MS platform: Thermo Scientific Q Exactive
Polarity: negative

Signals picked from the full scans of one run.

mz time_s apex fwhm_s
169.007 147 4.5e4 14
178.949 147 3.3e4 12
89.970 148 3.0e5 12
329.483 148 1.6e5 10
328.484 148 1.4e5 10
330.481 148 1.4e5 10
242.961 148 8.7e4 29
248.979 148 8.2e4 11
301.983 148 7.6e4 10
331.480 148 7.5e4 10
327.486 148 6.7e4 10
354.986 148 6.5e4 10
462.989 148 6.3e4 11
91.967 148 5.9e4 11
246.982 148 5.0e4 11
464.986 148 4.8e4 10
460.992 148 4.6e4 11
198.934 148 4.3e4 17
357.981 148 3.7e4 10
171.004 148 3.5e4 14
299.985 148 3.3e4 8
123.949 148 1.7e5 12
125.946 148 1.7e5 12
74.940 148 1.6e5 14
116.004 148 1.0e5 15
199.970 148 1.0e5 12
356.983 148 7.1e4 10
303.980 148 6.6e4 12
127.943 148 5.9e4 12
393.278 148 4.7e4 27
183.999 148 4.7e4 14
237.003 148 3.8e4 14
96.922 149 2.1e5 41
144.030 149 1.3e5 19
222.010 150 3.6e4 13
332.478 150 3.1e4 9
108.902 150 7.9e4 39
285.972 150 3.3e4 27
108.029 151 8.4e4 13
123.048 151 4.0e4 17
189.040 152 1.8e5 17
146.867 152 1.0e5 40
152.002 153 1.4e5 9
168.914 153 5.4e4 38
163.988 153 4.8e4 37
162.023 153 4.4e4 8
129.039 153 3.9e4 18
130.957 153 9.4e4 39
158.082 153 7.1e4 52
77.015 153 6.7e4 30
200.961 153 6.7e4 4
176.981 153 5.1e4 44
194.956 153 4.4e4 43
208.991 153 4.1e4 35
132.954 153 4.0e4 33
112.015 153 3.7e4 40
207.994 153 3.2e4 36
88.004 154 2.4e5 24
190.037 154 2.1e5 8
197.958 154 1.6e5 39
99.009 154 1.5e5 30
192.958 154 1.4e5 44
160.935 154 1.2e5 4
112.999 154 1.0e5 35
142.051 154 6.2e4 62
159.939 154 3.3e4 3
277.941 154 3.2e4 37
131.014 154 2.9e4 2
252.941 155 2.4e5 7
130.889 155 2.3e5 38
257.819 155 9.3e4 4
255.822 155 8.9e4 4
279.039 155 8.3e4 7
204.043 155 6.5e4 8
251.945 155 6.1e4 6
169.070 155 4.2e4 19
319.140 155 1.6e5 7
302.066 155 5.4e4 16
276.931 155 4.4e4 7
194.906 155 3.9e4 5
128.999 156 3.5e5 5
163.840 156 1.2e5 14
165.837 156 1.2e5 14
307.112 156 1.2e5 4
166.836 156 1.1e5 6
152.884 156 8.4e4 9
332.916 156 6.5e4 8
356.915 156 4.1e4 27
132.993 156 3.7e4 9
248.973 156 3.4e4 4
325.107 156 3.0e4 5
223.029 156 3.0e5 5
225.026 156 2.7e5 5
130.996 156 2.2e5 5
159.905 156 2.2e5 4
322.077 156 1.8e5 4
166.835 156 1.6e5 6
164.838 156 1.5e5 7
166.051 156 1.3e5 18
168.832 156 7.2e4 5
122.976 156 6.2e4 7
261.055 156 6.2e4 5
321.081 156 4.6e4 4
276.978 156 4.2e4 5
246.913 156 3.0e4 4
150.056 157 1.8e5 19
112.988 157 1.4e5 16
94.965 157 1.2e5 14
150.887 157 8.0e4 10
79.957 157 7.4e4 10
145.014 157 6.4e4 9
243.103 157 6.2e4 4
97.965 157 5.9e4 5
250.048 157 5.2e4 5
138.056 157 4.9e4 16
165.981 157 4.1e4 4
170.082 157 4.0e4 14
155.046 157 3.6e4 6
76.012 157 3.5e4 70
83.014 157 2.9e4 7
98.967 158 2.9e5 10
132.900 158 2.7e5 5
244.100 158 2.6e5 4
99.009 158 1.9e5 23
228.009 158 1.9e5 13
124.988 158 1.6e5 8
186.925 158 1.3e5 3
146.082 158 1.1e5 4
111.009 158 1.1e5 8
158.847 158 1.1e5 11
213.052 158 8.7e4 12
189.861 158 7.9e4 8
157.863 158 7.8e4 7
280.076 158 7.1e4 4
258.921 158 6.5e4 7
119.976 158 6.3e4 7
173.829 158 5.3e4 10
319.056 158 4.8e4 4
138.890 158 4.3e4 3
329.922 158 4.2e4 7
130.992 158 4.2e4 4
317.059 158 3.6e4 5
252.045 158 3.2e4 4
124.040 158 3.1e4 61
169.833 158 3.3e5 8
126.905 158 2.8e5 5
171.832 158 1.5e5 8
330.919 158 1.5e5 8
174.839 158 1.4e5 5
172.842 158 1.4e5 5
196.811 158 1.0e5 7
243.010 158 5.6e4 155
166.833 158 5.2e4 10
156.866 158 5.1e4 8
203.799 158 4.5e4 7
151.874 158 4.2e4 7
191.859 158 4.2e4 6
211.036 158 4.0e4 11
242.042 158 3.8e4 19
128.045 158 3.6e4 39
349.187 158 3.0e4 4
140.964 159 2.6e5 5
193.815 159 2.5e5 7
83.001 159 7.3e4 13
176.836 159 4.4e4 5
120.987 159 3.9e4 16
154.869 159 8.3e4 7
139.998 159 7.0e4 13
136.893 159 6.4e4 3
171.831 159 6.4e4 7
127.997 159 4.9e4 32
227.015 159 3.9e4 11
208.845 159 3.7e4 8
268.801 160 8.0e4 8
210.842 160 5.0e4 8
228.026 160 4.0e4 21
177.845 160 3.9e4 9
312.908 160 3.3e4 10
140.994 161 1.3e5 10
270.798 161 5.8e4 7
197.897 161 5.7e4 7
266.804 161 5.6e4 6
195.899 161 4.5e4 7
179.842 161 3.7e4 10
105.960 161 5.1e4 155
142.991 161 5.0e4 12
141.071 162 2.8e5 9
141.868 162 2.9e4 11
121.944 162 1.1e5 14
119.947 163 3.2e5 15
140.963 163 2.7e5 5
189.858 163 3.8e4 13
83.050 163 3.3e4 10
141.070 164 2.8e5 10
157.037 165 2.0e5 8
179.038 165 1.0e5 13
187.861 165 5.7e4 11
222.937 165 5.0e4 8
164.004 167 4.1e4 7
89.051 167 7.3e4 7
